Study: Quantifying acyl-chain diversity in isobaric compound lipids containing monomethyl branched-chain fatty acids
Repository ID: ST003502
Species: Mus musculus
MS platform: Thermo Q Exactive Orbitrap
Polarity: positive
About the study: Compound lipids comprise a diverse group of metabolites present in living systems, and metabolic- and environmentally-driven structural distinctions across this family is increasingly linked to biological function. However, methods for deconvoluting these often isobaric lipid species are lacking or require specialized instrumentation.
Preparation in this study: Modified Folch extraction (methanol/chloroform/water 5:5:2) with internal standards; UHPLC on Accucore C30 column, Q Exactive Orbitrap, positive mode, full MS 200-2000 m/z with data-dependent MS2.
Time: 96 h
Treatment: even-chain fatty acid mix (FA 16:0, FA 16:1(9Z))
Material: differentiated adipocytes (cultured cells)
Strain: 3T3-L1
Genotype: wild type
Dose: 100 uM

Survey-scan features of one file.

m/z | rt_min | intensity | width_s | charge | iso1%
809.7417 | 23.26 | 7.9e5 | 10 | - | -
745.5739 | 23.26 | 6.3e5 | 10 | 1 | 46
826.6916 | 23.26 | 5.1e5 | 9 | 1 | 64
451.3778 | 23.26 | 5.0e5 | 8 | 1 | 27
858.7567 | 23.26 | 4.1e5 | 17 | 1 | 49
853.7099 | 23.26 | 3.8e5 | 9 | - | -
936.8588 | 23.26 | 3.4e5 | 16 | 1 | 50
628.5870 | 23.26 | 3.3e5 | 8 | 1 | 51
866.7798 | 23.27 | 2.4e6 | 14 | 1 | 57
575.5029 | 23.27 | 1.6e6 | 20 | - | -
897.7522 | 23.27 | 7.3e5 | 20 | 1 | 52
894.8097 | 23.27 | 6.9e5 | 18 | - | -
871.7349 | 23.29 | 1.9e6 | 12 | 1 | 57
577.5190 | 23.29 | 1.6e6 | 20 | 1 | 42
890.7802 | 23.29 | 1.1e6 | 9 | 1 | 66
849.7540 | 23.29 | 5.1e5 | 11 | - | -
844.7401 | 23.29 | 3.7e5 | 17 | - | -
821.6615 | 23.29 | 3.4e5 | 15 | 1 | 47
551.5034 | 23.31 | 1.6e6 | 18 | 1 | 40
840.7637 | 23.31 | 1.5e6 | 12 | 1 | 66
845.7182 | 23.31 | 1.5e6 | 11 | 1 | 49
652.6596 | 23.31 | 5.4e5 | 6 | 1 | 32
823.7378 | 23.31 | 4.2e5 | 6 | - | -
493.4076 | 23.33 | 1.4e6 | 202 | - | -
703.5841 | 23.33 | 9.3e5 | 10 | 1 | 49
383.3153 | 23.33 | 3.2e5 | 8 | - | -
873.6786 | 23.34 | 1.7e6 | 7 | 1 | 60
924.7863 | 23.34 | 3.3e5 | 9 | 1 | 60
889.6529 | 23.36 | 3.8e5 | 7 | 1 | 59
807.6472 | 23.37 | 1.0e6 | 8 | 1 | 59
819.6475 | 23.39 | 8.7e5 | 12 | 1 | 63
845.6617 | 23.39 | 6.6e5 | 7 | 1 | 65
817.6101 | 23.43 | 3.4e6 | 4 | 1 | 63
840.6813 | 23.43 | 1.4e6 | 4 | 1 | 56
854.7020 | 23.43 | 8.1e5 | 5 | 1 | 73
839.6661 | 23.43 | 7.3e5 | 6 | - | -
833.5847 | 23.43 | 4.5e5 | 3 | - | -
645.4871 | 23.45 | 5.6e5 | 5 | 1 | 49
399.2521 | 23.45 | 5.2e5 | 5 | - | -
535.3777 | 23.45 | 4.6e5 | 6 | 1 | 40
713.5488 | 23.45 | 4.6e5 | 6 | - | -
441.2994 | 23.45 | 4.5e5 | 4 | - | -
467.3149 | 23.45 | 4.4e5 | 6 | 1 | 45
603.4401 | 23.45 | 4.3e5 | 5 | 1 | 44
577.4252 | 23.45 | 3.9e5 | 6 | - | -
455.3151 | 23.45 | 3.5e5 | 5 | - | -
509.3621 | 23.45 | 3.2e5 | 6 | 1 | 44
878.7241 | 23.46 | 1.1e6 | 8 | 1 | 74
880.7596 | 23.46 | 4.5e5 | 15 | 1 | 73
852.7090 | 23.47 | 8.9e5 | 8 | 1 | 84
899.6947 | 23.47 | 6.8e5 | 7 | 1 | 66
878.7799 | 23.47 | 5.7e5 | 21 | - | -
853.7673 | 23.47 | 3.2e5 | 17 | - | -
811.6198 | 23.49 | 3.7e6 | 10 | 1 | 45
894.7378 | 23.49 | 3.0e6 | 8 | 1 | 65
785.6063 | 23.49 | 2.0e6 | 11 | 1 | 43
853.6059 | 23.49 | 5.2e5 | 14 | - | -
1542.2894 | 23.50 | 1.9e6 | 7 | 1 | 107
747.6481 | 23.50 | 6.4e5 | 6 | 1 | 48
863.6352 | 23.50 | 5.1e5 | 12 | - | -
826.6920 | 23.50 | 4.3e5 | 5 | - | -
837.7615 | 23.50 | 4.3e5 | 8 | - | -
668.6187 | 23.50 | 4.2e5 | 9 | - | -
521.4568 | 23.52 | 1.8e6 | 9 | - | -
1568.3058 | 23.52 | 1.5e6 | 8 | 1 | 120
773.6633 | 23.52 | 9.9e5 | 6 | 1 | 55
371.1006 | 23.52 | 5.1e5 | 76 | 1 | 32
844.7174 | 23.52 | 3.8e5 | 4 | - | -
590.4257 | 23.52 | 3.2e5 | 208 | - | -
972.7708 | 23.52 | 3.2e5 | 9 | - | -
822.7521 | 23.53 | 3.3e6 | 11 | 1 | 61
550.4912 | 23.53 | 7.4e5 | 17 | - | -
710.6270 | 23.53 | 5.3e5 | 9 | - | -
809.7056 | 23.53 | 4.2e5 | 9 | - | -
854.6095 | 23.53 | 3.5e5 | 13 | - | -
461.3620 | 23.53 | 3.2e5 | 34 | - | -
465.3934 | 23.55 | 1.6e6 | 9 | 1 | 35
467.4089 | 23.55 | 1.2e6 | 9 | 1 | 39
1516.2742 | 23.55 | 1.1e6 | 9 | 1 | 131
1490.2570 | 23.55 | 4.8e5 | 12 | 1 | 111
885.7506 | 23.55 | 3.6e5 | 16 | - | -
879.7823 | 23.55 | 3.6e5 | 21 | - | -
840.7073 | 23.56 | 3.2e6 | 9 | 1 | 66
871.6786 | 23.56 | 1.6e6 | 8 | 1 | 65
522.4597 | 23.56 | 8.2e5 | 8 | - | -
495.4407 | 23.56 | 4.9e5 | 4 | - | -
794.7195 | 23.57 | 3.8e6 | 12 | 1 | 51
829.7106 | 23.57 | 1.4e6 | 16 | - | -
768.7035 | 23.57 | 1.3e6 | 9 | - | -
808.7012 | 23.57 | 4.5e5 | 11 | - | -
537.5231 | 23.59 | 1.2e6 | 6 | 1 | 38
369.3356 | 23.59 | 9.9e5 | 6 | 1 | 27
642.6020 | 23.59 | 7.6e5 | 7 | 1 | 53
906.7742 | 23.59 | 3.7e5 | 20 | - | -
603.5335 | 23.59 | 3.6e5 | 18 | - | -
759.5888 | 23.60 | 8.1e5 | 10 | 1 | 67
439.3777 | 23.63 | 8.9e5 | 9 | 1 | 34
894.8102 | 23.63 | 4.9e5 | 11 | 1 | 60
886.7860 | 23.65 | 2.1e6 | 9 | 1 | 56
872.7699 | 23.65 | 1.9e6 | 9 | 1 | 55
